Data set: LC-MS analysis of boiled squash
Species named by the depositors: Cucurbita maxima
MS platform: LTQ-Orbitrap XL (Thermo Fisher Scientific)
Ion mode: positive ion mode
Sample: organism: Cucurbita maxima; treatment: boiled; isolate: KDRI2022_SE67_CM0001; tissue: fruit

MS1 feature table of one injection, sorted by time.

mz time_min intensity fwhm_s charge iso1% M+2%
271.042 6.90 6.6e4 7 - - -
219.538 6.90 6.6e4 18 - - -
158.003 6.90 6.3e4 17 - - -
294.264 6.90 5.8e4 26 - - -
263.124 6.90 5.7e4 8 - - -
323.145 6.92 5.0e5 10 1 12 -
605.204 6.92 4.5e5 8 1 23 -
295.102 6.92 1.7e5 10 - - -
672.256 6.92 1.1e5 10 - - -
102.091 6.92 1.0e5 24 - - -
1139.652 6.92 9.1e4 20 1 71 -
235.175 6.92 8.5e4 66 - - -
358.161 6.92 7.2e4 8 - - -
196.060 6.92 5.8e4 8 - - -
224.059 6.95 4.1e5 10 1 16 -
164.092 6.95 3.3e5 8 - - -
487.213 6.95 2.1e5 7 - - -
351.069 6.95 1.4e5 10 - - -
679.277 6.95 1.2e5 8 1 26 -
566.175 6.95 1.2e5 8 - - -
217.082 6.95 6.0e4 7 - - -
277.103 6.98 2.7e5 8 - - -
580.154 6.98 2.6e5 8 1 26 -
349.208 6.98 2.2e5 7 - - -
112.076 6.98 2.1e5 7 - - -
175.111 6.98 2.0e5 7 - - -
445.193 6.98 1.6e5 8 - - -
129.102 6.98 1.4e5 10 - - -
829.282 6.98 8.6e4 21 - - -
136.043 6.98 8.1e4 8 - - -
119.016 6.98 6.9e4 7 - - -
175.118 6.98 6.6e4 25 - - -
175.114 6.98 6.6e4 7 - - -
202.107 6.98 5.9e4 8 - - -
175.113 6.98 5.5e4 7 - - -
165.076 7.01 1.2e5 20 - - -
233.063 7.03 4.1e5 9 - - -
206.102 7.03 3.3e5 6 - - -
572.230 7.03 2.7e5 5 - - -
256.139 7.03 2.6e5 9 - - -
